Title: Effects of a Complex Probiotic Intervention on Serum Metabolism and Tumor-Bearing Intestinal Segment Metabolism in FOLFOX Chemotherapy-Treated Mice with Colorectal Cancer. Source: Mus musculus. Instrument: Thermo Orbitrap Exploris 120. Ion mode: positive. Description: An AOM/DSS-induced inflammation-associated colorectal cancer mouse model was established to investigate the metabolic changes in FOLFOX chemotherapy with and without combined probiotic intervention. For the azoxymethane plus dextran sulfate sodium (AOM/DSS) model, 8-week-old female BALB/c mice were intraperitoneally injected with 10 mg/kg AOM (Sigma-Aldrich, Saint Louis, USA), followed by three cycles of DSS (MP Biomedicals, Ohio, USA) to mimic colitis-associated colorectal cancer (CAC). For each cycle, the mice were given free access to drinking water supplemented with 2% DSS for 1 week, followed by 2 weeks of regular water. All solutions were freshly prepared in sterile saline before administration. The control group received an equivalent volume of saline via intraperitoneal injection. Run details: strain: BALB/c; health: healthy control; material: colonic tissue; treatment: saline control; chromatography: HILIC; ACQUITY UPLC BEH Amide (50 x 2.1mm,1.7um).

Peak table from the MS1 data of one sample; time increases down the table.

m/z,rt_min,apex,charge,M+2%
153.071,3.75,1.1e6,-,-
320.036,3.75,9.6e5,-,-
375.198,3.75,7.4e5,-,-
336.705,3.75,6.6e5,-,-
666.100,3.75,5.4e5,-,-
406.132,3.75,4.6e5,-,-
190.107,3.75,4.4e5,-,-
672.403,3.75,4.0e5,-,-
491.057,3.75,3.8e5,-,-
360.124,3.75,3.8e5,-,-
204.123,3.75,3.6e5,-,-
176.992,3.75,3.6e5,-,-
318.167,3.75,3.4e5,-,-
193.126,3.75,2.0e5,-,-
159.113,3.75,1.7e5,-,-
223.107,3.75,1.5e5,-,-
290.182,3.76,2.2e6,1,-
429.062,3.76,1.7e6,-,-
102.055,3.76,1.2e6,-,-
89.055,3.76,9.6e5,-,-
290.160,3.76,7.5e5,-,-
435.076,3.76,7.0e5,-,-
159.076,3.76,5.9e5,-,-
107.065,3.76,5.8e5,-,-
688.082,3.76,3.8e5,-,-
373.219,3.76,2.4e5,-,-
198.038,3.77,1.8e6,-,-
225.207,3.77,1.3e6,-,-
198.085,3.77,1.1e6,-,-
367.073,3.77,1.0e6,-,-
361.059,3.77,8.3e5,-,-
219.134,3.77,7.8e5,-,-
578.305,3.77,6.7e5,-,-
383.041,3.77,5.9e5,-,-
215.139,3.77,5.3e5,-,-
242.115,3.77,5.2e5,-,-
451.045,3.77,5.1e5,-,-
457.058,3.77,3.6e5,-,-
626.094,3.77,3.5e5,-,-
373.087,3.77,3.4e5,-,-
